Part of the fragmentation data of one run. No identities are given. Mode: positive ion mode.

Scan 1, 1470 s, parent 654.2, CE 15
# Intense (above 30% of base peak)
68.2	159.0
# Moderate (10-30%)
77.3	79.9	177.1	184.0	184.1	609.1
# Faint (below 10%)
81.1	123.1	135.0	159.3	160.0	164.1	170.9	235.1	313.5	326.3	353.9	392.0	470.5	509.4	547.2	610.9	635.3

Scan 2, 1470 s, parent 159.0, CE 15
# Intense (above 30% of base peak)
56.7	63.0	63.1	87.1	97.1	101.0	102.0	108.5	111.0	117.0	131.0	141.3	149.8
# Moderate (10-30%)
78.0	79.0	89.0	105.2	123.3

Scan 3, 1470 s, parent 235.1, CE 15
# Intense (above 30% of base peak)
87.2	209.0
# Moderate (10-30%)
107.1	125.1	139.0	139.9	140.0	159.0	211.0	221.1	235.1
# Faint (below 10%)
111.1	113.0	157.0	183.0

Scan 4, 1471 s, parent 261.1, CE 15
# Intense (above 30% of base peak)
72.1	79.0	79.6	81.0	123.0	124.0	133.0	134.1	138.9	142.0	202.0	218.8	219.0	221.2	229.1	246.1	247.2
# Moderate (10-30%)
79.1	139.0	157.0	193.2	221.0

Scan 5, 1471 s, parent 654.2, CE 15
# Intense (above 30% of base peak)
159.0	177.1
# Moderate (10-30%)
177.8	178.0	212.1	223.0	261.0	311.3	311.3	336.1	374.4	397.3	481.3	603.5

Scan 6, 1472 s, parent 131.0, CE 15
# Intense (above 30% of base peak)
52.7	58.7	61.0	66.9	68.0	68.8	72.1	72.9	73.0	74.4	75.0	79.7	86.1	86.8	87.1	87.7	88.1	88.7	89.0	90.9	99.3	99.9	105.9	106.6	109.2	111.0	112.2	114.4	124.9	125.1	126.5
# Moderate (10-30%)
52.9	63.0	68.9	70.0	102.1

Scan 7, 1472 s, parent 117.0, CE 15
# Intense (above 30% of base peak)
54.6	56.7	61.1
# Moderate (10-30%)
57.5	76.9	89.6	93.8	95.6
# Faint (below 10%)
90.8	107.5

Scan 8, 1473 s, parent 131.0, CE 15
# Intense (above 30% of base peak)
66.8	105.0

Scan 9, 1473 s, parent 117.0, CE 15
# Intense (above 30% of base peak)
62.6
# Faint (below 10%)
62.6	62.7	82.7	92.5

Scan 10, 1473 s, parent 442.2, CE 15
# Intense (above 30% of base peak)
55.2	58.7	61.5	79.0	83.8	93.0	105.8	110.0	114.1	115.4	120.7	126.6	127.6	134.4	159.0	160.0	202.9	216.1	218.2	225.6	227.1	229.2	236.4	243.0	247.3	258.9	261.2	267.2	285.7	351.0	372.9	384.9	387.1	422.5	422.7	433.3

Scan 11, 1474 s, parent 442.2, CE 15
# Intense (above 30% of base peak)
115.0	135.0	159.0	176.0	267.6	285.5	301.5	309.2	349.9	391.0
# Moderate (10-30%)
91.0	103.0	126.0	127.3	135.5	136.2	136.3	143.3	159.1	161.0	177.5	184.3	201.0	211.4	219.0	233.0	266.2	299.1	335.1	341.4	342.1	382.6	413.3	413.5	428.8	439.6

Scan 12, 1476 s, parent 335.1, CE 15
# Intense (above 30% of base peak)
138.9	157.0	165.0	219.0	261.1
# Moderate (10-30%)
51.0	81.1	84.5	108.1	123.0	123.0	139.9	141.0	159.0	163.0	173.0	177.0	191.0	195.0	201.0	233.0	262.1	263.0
# Faint (below 10%)
56.3	58.2	60.6	74.3	79.1	123.8	125.0	156.0	175.0	252.6	263.1	290.6	321.1

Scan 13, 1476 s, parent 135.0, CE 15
# Intense (above 30% of base peak)
79.0	101.6	119.3

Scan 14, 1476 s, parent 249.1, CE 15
# Intense (above 30% of base peak)
70.1	82.1	124.1	155.1	169.0	189.7	209.1
# Moderate (10-30%)
51.6	128.0	164.1	175.0	180.0	205.0	228.0	249.1

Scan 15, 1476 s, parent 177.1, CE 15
# Intense (above 30% of base peak)
79.0	129.0	135.0	159.0
# Moderate (10-30%)
79.6	81.1	89.0	103.0	105.0	105.1	117.0	117.0	129.0	133.0	141.6	162.1	163.0	167.0
# Faint (below 10%)
85.0	136.1	157.0

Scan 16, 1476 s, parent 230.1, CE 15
# Intense (above 30% of base peak)
150.2
# Moderate (10-30%)
150.5	159.0	168.8
# Faint (below 10%)
105.5	127.1	135.0	135.0	145.1	150.2	160.0	168.0	216.9

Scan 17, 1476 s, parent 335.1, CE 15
# Intense (above 30% of base peak)
123.0	138.9	157.0	165.0	219.0	261.1
# Moderate (10-30%)
79.0	79.1	104.9	139.9	140.9	147.0	159.0	163.0	181.0	183.0	191.0	193.0	195.0	201.0	203.0
# Faint (below 10%)
117.0	125.0	129.0	139.0	139.0	141.0	177.0	179.0	191.0	201.0	202.0	220.0	243.8	321.1	335.1

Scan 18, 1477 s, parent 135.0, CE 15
# Intense (above 30% of base peak)
79.0	80.0	105.0

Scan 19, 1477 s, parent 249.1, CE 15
# Intense (above 30% of base peak)
50.5	65.1	123.1	139.0

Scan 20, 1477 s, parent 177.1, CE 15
# Intense (above 30% of base peak)
63.0	79.0	116.0	117.0	159.0
# Moderate (10-30%)
55.1	97.0	97.0	101.0	105.0	112.4	115.0	123.0	129.0	131.0	135.0	138.1	142.0
# Faint (below 10%)
51.4	63.2	64.0	79.1	85.7	102.8	103.0	114.7	132.0

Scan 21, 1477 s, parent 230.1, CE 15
# Intense (above 30% of base peak)
70.1	79.1	97.0	103.0	107.0	130.3	131.0	131.4	132.0	134.0	141.0	143.0	168.0	170.0	175.1	203.1	230.1
# Moderate (10-30%)
79.0	185.1

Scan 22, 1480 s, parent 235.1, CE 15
# Intense (above 30% of base peak)
106.1	139.0	149.1	165.0	234.9	235.1
# Moderate (10-30%)
50.5	110.1	122.9	139.1	171.0	191.0	194.1	197.1	198.8	208.8

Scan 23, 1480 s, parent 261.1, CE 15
# Intense (above 30% of base peak)
85.4
# Moderate (10-30%)
52.9	123.0	139.0	140.1	144.3	148.1	149.0	157.0	159.0	163.0	218.7
# Faint (below 10%)
79.0	138.9	141.0	145.1	146.1	152.1	159.1	179.0	190.2	227.1	229.7	232.3	261.1

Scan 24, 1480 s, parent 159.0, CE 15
# Intense (above 30% of base peak)
58.9
# Moderate (10-30%)
85.2	103.0	113.0	117.0	129.0
# Faint (below 10%)
66.2	79.0	80.2	80.9	87.0	87.0	87.1	90.0	97.0	101.0	115.3	128.2	142.0	159.0	159.1

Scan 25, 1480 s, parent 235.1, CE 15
# Intense (above 30% of base peak)
60.9	65.1	138.9	157.0	235.1
# Moderate (10-30%)
76.0	123.0	140.9	141.0	161.0	190.1	194.1	195.0

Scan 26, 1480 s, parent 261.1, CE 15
# Intense (above 30% of base peak)
79.0	109.0	122.1	123.0	130.3	135.0	138.9	149.0	150.1	163.0	165.0	165.0	179.0	191.1	192.0	202.0	203.1	222.1	258.1	261.3
# Moderate (10-30%)
96.6	119.1	157.0	181.9	202.1

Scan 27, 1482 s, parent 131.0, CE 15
# Intense (above 30% of base peak)
50.5	51.6	52.4	55.0	64.0	66.0	66.3	67.9	69.8	70.2	76.3	77.5	78.1	79.1	79.8	81.8	87.2	92.3	92.9	100.1	101.5	111.8	113.8	114.3	118.0	123.1
# Moderate (10-30%)
51.1	70.0	73.0	77.1	82.1	90.1	105.1	110.1	112.9	119.9

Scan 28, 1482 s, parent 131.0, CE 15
# Intense (above 30% of base peak)
82.0	113.0

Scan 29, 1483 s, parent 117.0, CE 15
# Intense (above 30% of base peak)
50.6	51.4	53.0	53.9	58.0	58.0	59.6	62.3	62.5	65.0	65.0	66.0	67.0	68.7	70.5	71.8	73.4	73.8	75.2	79.9	82.0	82.1	82.3	83.9	86.8	88.0	90.0	92.0	96.0	100.0	100.4	104.1	106.1	106.1	107.8	114.2

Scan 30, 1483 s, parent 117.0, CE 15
# Intense (above 30% of base peak)
81.0	81.9	113.1

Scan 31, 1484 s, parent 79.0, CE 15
# Intense (above 30% of base peak)
54.7	58.8
# Moderate (10-30%)
50.9	53.0	53.2	54.5	56.3	57.7	58.0	59.9	61.3	61.8	61.9	62.7	63.1	65.9	67.0	69.1	72.6	73.3	76.1	76.9	79.3
# Faint (below 10%)
51.1	52.9	57.9	58.0	59.1	59.9	60.0	63.0	63.1	64.1	66.0	75.9

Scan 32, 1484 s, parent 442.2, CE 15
# Intense (above 30% of base peak)
135.0	159.0
# Moderate (10-30%)
55.1	71.9	157.4	160.0	175.3	208.2	269.5	269.8	277.0	280.5	314.3	337.5	376.5	386.0	406.4	442.2
# Faint (below 10%)
129.0	133.1	140.0	160.2	173.0	177.1	201.0	206.1	293.7	298.0	343.3	365.1	370.2	382.5	387.2	401.5	406.2	427.1

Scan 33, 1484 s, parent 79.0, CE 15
# Intense (above 30% of base peak)
64.3	67.1	67.1

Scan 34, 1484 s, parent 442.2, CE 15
# Intense (above 30% of base peak)
159.0	391.0
# Moderate (10-30%)
79.0	129.0	131.0	132.1	135.0	158.5	177.1	178.1	241.2	335.1	365.3	392.0	401.0
# Faint (below 10%)
71.3	102.9	107.0	115.0	135.3	139.1	141.0	159.0	159.9	160.0	191.0	266.0	403.7	424.5

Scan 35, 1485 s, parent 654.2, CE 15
# Intense (above 30% of base peak)
52.9	54.4	56.7	59.9	60.1	64.2	67.5	75.3	102.6	114.0	155.4	159.0	171.6	177.1	294.1	298.5	345.2	355.8	445.4	523.0	654.0
# Moderate (10-30%)
61.5	81.6	123.3	147.0	157.6	188.2	252.2	277.5	287.1	297.3	300.0	392.5	479.3	549.5	586.3

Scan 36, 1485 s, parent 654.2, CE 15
# Intense (above 30% of base peak)
133.5	177.1	216.9	402.7	575.9	610.2
# Moderate (10-30%)
74.5	83.3	114.0	131.0	135.8	159.0	159.0	243.9	273.8	278.1	329.5	362.7	375.4	411.3	413.4	418.9	434.6	436.4	437.9	439.7	468.8	488.3	501.1	526.2	532.0	602.5	604.0	612.0	613.7	638.7

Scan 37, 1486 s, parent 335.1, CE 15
# Intense (above 30% of base peak)
138.9	157.0	219.0	261.1
# Moderate (10-30%)
79.0	123.0	149.0	159.0	163.0	175.0	191.0	195.0	201.0	202.0
# Faint (below 10%)
61.4	65.6	78.5	79.1	81.1	84.3	89.5	95.2	141.0	159.0	171.0	183.0	186.3	189.0	203.0	208.0	220.0	221.9	262.1	263.1	263.1	324.5

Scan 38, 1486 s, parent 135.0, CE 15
# Intense (above 30% of base peak)
74.9	90.4	91.9	102.2	108.3	130.1	130.3	135.0

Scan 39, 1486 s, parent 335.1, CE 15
# Intense (above 30% of base peak)
138.9	261.1
# Moderate (10-30%)
123.0	124.0	157.0	159.0	163.0	165.0	201.0	203.0	219.0	219.0	221.0
# Faint (below 10%)
79.0	79.1	81.1	108.3	117.0	125.0	140.9	141.0	158.0	167.0	173.0	177.1	179.0	183.0	184.0	189.0	190.0	191.0	191.0	195.0	201.0	204.0	262.1

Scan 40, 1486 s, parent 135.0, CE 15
# Intense (above 30% of base peak)
83.3
# Moderate (10-30%)
135.0

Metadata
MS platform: Waters SYNAPT G2-S
